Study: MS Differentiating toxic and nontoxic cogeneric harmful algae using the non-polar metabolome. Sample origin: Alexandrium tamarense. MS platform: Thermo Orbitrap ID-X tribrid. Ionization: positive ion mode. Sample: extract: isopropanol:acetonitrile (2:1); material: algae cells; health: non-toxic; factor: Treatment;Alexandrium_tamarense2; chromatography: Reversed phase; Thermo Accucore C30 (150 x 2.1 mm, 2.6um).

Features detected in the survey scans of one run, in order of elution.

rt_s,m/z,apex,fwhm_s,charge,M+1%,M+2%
111,414.358,4.4e6,5,1,26,-
111,456.405,2.4e6,6,-,-,-
111,564.390,1.0e6,3,-,-,-
111,598.431,1.0e6,21,-,-,-
111,411.347,9.5e5,6,1,30,-
111,448.291,3.2e6,3,1,20,-
111,403.233,2.3e6,3,-,-,-
111,391.282,8.5e5,4,-,-,-
111,425.215,7.9e5,3,-,-,-
112,500.395,1.9e6,17,1,36,-
112,351.253,9.0e5,4,-,-,-
112,854.584,7.4e5,4,1,61,-
112,370.332,3.7e6,4,1,27,-
112,514.410,2.2e6,17,1,37,-
112,412.379,2.0e6,3,1,19,-
112,810.558,1.3e6,3,1,45,-
112,505.350,8.7e5,4,-,-,-
112,554.426,7.0e5,3,-,-,-
113,325.274,4.4e6,3,1,20,-
113,531.350,3.3e6,2,1,26,11
113,575.377,2.0e6,3,-,-,-
113,766.531,2.0e6,3,1,58,-
113,307.263,9.6e5,4,-,-,-
113,619.403,7.1e5,3,-,-,-
114,438.343,4.5e6,4,1,25,-
114,307.227,3.7e6,3,1,26,-
114,722.505,2.9e6,4,1,43,-
114,443.298,2.3e6,3,1,21,-
114,487.324,2.0e6,3,1,27,-
114,534.400,1.4e6,4,1,29,-
114,352.285,1.3e6,3,-,-,-
114,466.374,1.2e6,4,-,-,-
114,275.201,7.6e5,4,-,-,-
114,641.188,2.1e6,3,1,43,-
114,394.316,1.8e6,6,1,20,-
114,342.300,7.7e5,6,-,-,-
115,678.479,2.8e6,4,1,40,-
115,396.241,1.3e6,3,-,-,-
115,377.290,1.0e6,3,-,-,-
115,399.272,9.7e5,4,-,-,-
115,634.453,3.2e6,4,1,36,-
115,381.300,2.2e6,4,1,24,-
115,355.284,1.9e6,7,1,28,-
115,297.242,1.5e6,4,1,28,-
115,279.232,1.4e6,3,-,-,-
115,496.400,9.8e5,29,-,-,-
115,595.380,7.9e5,6,-,-,-
115,227.201,7.9e5,3,-,-,-
115,574.431,7.3e5,16,-,-,-
116,590.426,4.1e6,3,1,30,-
116,426.358,2.8e6,5,1,28,-
116,468.405,2.7e6,6,1,29,-
116,581.399,2.6e6,4,1,43,-
116,526.447,1.6e6,12,-,-,-
116,586.431,1.1e6,29,-,-,-
116,630.458,9.2e5,18,-,-,-
116,628.442,7.9e5,19,-,-,-
116,607.183,4.6e6,4,1,37,11
116,546.400,3.8e6,4,1,22,-
116,502.374,3.6e6,4,1,28,-
116,685.251,2.1e6,4,1,40,-
116,360.362,1.7e6,3,-,-,-
116,540.426,1.6e6,17,-,-,-
116,625.193,1.2e6,4,-,-,-
116,825.557,1.0e6,5,1,43,-
116,640.478,9.7e5,6,-,-,-
116,616.442,8.8e5,17,-,-,-
116,391.263,8.5e5,4,-,-,-
116,642.220,7.4e5,3,1,51,-
117,428.373,4.0e6,4,1,26,-
117,440.373,2.8e6,8,1,33,-
117,484.436,2.5e6,5,1,33,-
117,458.348,2.1e6,5,1,33,-
117,510.452,2.0e6,4,1,33,-
117,570.436,1.7e6,17,1,44,-
117,496.436,1.5e6,5,1,36,-
117,530.405,1.3e6,18,-,-,-
117,612.483,1.1e6,13,-,-,-
117,516.426,1.1e6,6,-,-,-
117,498.452,1.0e6,5,1,32,-
117,507.329,7.9e5,4,-,-,-
118,400.342,5.4e6,6,1,26,-
118,470.420,2.0e6,5,-,-,-
118,500.431,1.3e6,13,1,40,-
118,419.313,1.2e6,5,-,-,-
118,369.264,1.0e6,4,-,-,-
118,672.468,7.3e5,18,-,-,-
119,414.321,4.2e6,3,1,25,-
119,458.384,1.8e6,16,-,-,-
119,386.290,1.6e6,3,-,-,-
119,337.237,1.2e6,3,-,-,-
119,453.357,1.0e6,15,1,35,-
119,319.263,8.9e5,7,-,-,-
119,457.372,8.7e5,6,-,-,-
119,384.347,3.0e6,3,-,-,-
119,498.415,2.8e6,7,1,33,-
119,472.400,1.5e6,15,-,-,-
119,325.358,1.3e6,3,-,-,-
119,590.390,1.1e6,3,-,-,-
119,427.342,1.0e6,5,-,-,-
119,524.467,9.5e5,5,-,-,-
119,357.242,9.1e5,6,-,-,-
119,596.452,8.5e5,17,-,-,-
119,340.293,8.4e5,3,-,-,-
119,514.447,8.1e5,6,-,-,-
120,430.353,1.1e6,7,1,27,-
120,840.478,1.1e6,3,1,38,-
121,512.356,4.3e6,3,1,32,-
121,979.741,1.9e6,3,-,-,-
121,173.449,7.2e5,12,-,-,-
122,1278.745,3.8e6,3,1,91,36
122,648.891,3.5e6,3,-,-,-
122,963.567,3.4e6,3,2,137,-
122,574.395,2.5e6,6,-,-,-
122,535.321,2.1e6,4,1,50,-
122,395.316,1.6e6,11,1,27,-
122,630.379,1.4e6,3,1,31,-
122,570.358,9.7e5,3,-,-,-
122,377.236,9.6e5,3,-,-,-
122,356.352,1.0e6,4,-,-,-
122,966.547,7.9e5,2,-,-,-
122,463.131,7.2e5,3,-,-,-
123,360.363,3.3e6,3,1,31,-
124,467.373,1.3e6,9,1,36,-
124,510.415,9.9e5,24,1,34,-
124,688.521,8.3e5,2,-,-,-
124,732.547,8.2e5,2,-,-,-
124,439.342,8.1e5,21,-,-,-
124,575.398,7.6e5,6,-,-,-
124,644.494,1.3e6,3,-,-,-
124,489.355,1.2e6,8,-,-,-
124,482.405,9.5e5,5,-,-,-
124,526.431,9.4e5,6,-,-,-
124,560.416,8.4e5,15,-,-,-
124,582.436,7.7e5,34,-,-,-
125,484.400,3.3e6,7,1,26,-
125,512.431,3.0e6,19,1,34,-
125,516.389,2.2e6,4,1,20,-
125,444.368,1.5e6,6,-,-,-
125,430.389,1.3e6,4,-,-,-
125,588.411,1.1e6,6,1,43,-
125,600.468,1.1e6,4,-,-,-
125,475.339,8.8e5,8,-,-,-
125,555.481,8.3e5,4,-,-,-
125,438.379,7.7e5,7,-,-,-
125,454.389,1.9e6,9,1,37,-
125,416.337,1.8e6,4,-,-,-
125,391.263,1.2e6,3,-,-,-
125,309.242,1.2e6,6,-,-,-
125,607.183,1.0e6,3,-,-,-
125,602.426,1.0e6,10,-,-,-
126,472.363,4.5e6,4,1,27,-
126,587.321,2.1e6,3,1,30,60
126,556.442,1.6e6,3,-,-,-
126,512.416,1.4e6,3,-,-,-
126,419.313,8.3e5,8,-,-,-
126,461.324,7.1e5,8,-,-,-
126,285.290,4.4e6,3,1,20,-
126,379.321,2.6e6,6,1,29,-
126,532.384,8.2e5,4,-,-,-
126,575.392,7.6e5,13,-,-,-
127,746.520,2.4e6,3,1,66,-
127,369.300,2.0e6,7,1,27,-
127,468.389,1.4e6,4,-,-,-
127,641.188,1.3e6,3,1,43,-
127,701.246,1.3e6,3,-,-,-
127,333.279,9.6e5,6,-,-,-
127,588.447,9.0e5,16,-,-,-
127,535.361,9.0e5,7,-,-,-
127,461.360,9.0e5,4,-,-,-
127,577.408,8.4e5,7,-,-,-
127,589.408,8.1e5,7,-,-,-
127,449.324,7.8e5,7,-,-,-
127,612.483,1.6e6,18,-,-,-
127,626.426,1.6e6,5,1,47,-
127,568.457,1.5e6,17,-,-,-
127,584.452,1.5e6,17,-,-,-
127,391.282,1.1e6,4,-,-,-
127,730.544,1.0e6,3,-,-,-
127,644.473,1.0e6,15,-,-,-
127,463.340,8.7e5,8,-,-,-
127,477.355,8.2e5,8,-,-,-
127,549.376,7.8e5,12,-,-,-
127,505.350,7.4e5,8,-,-,-
128,426.394,3.8e6,4,-,-,-
128,556.457,2.1e6,22,-,-,-
128,542.442,2.0e6,13,-,-,-
128,500.431,1.6e6,17,-,-,-
128,582.473,1.4e6,22,-,-,-
128,554.442,1.4e6,17,-,-,-
128,424.363,1.2e6,3,-,-,-
128,654.494,1.0e6,17,-,-,-
128,519.366,9.5e5,7,-,-,-
128,548.301,8.7e5,3,-,-,-
128,541.466,8.3e5,31,-,-,-
128,491.371,7.4e5,7,-,-,-
128,468.441,3.3e6,4,1,36,-
128,482.457,2.5e6,4,1,32,-
128,618.379,1.1e6,3,-,-,-
128,712.536,9.1e5,19,1,43,-
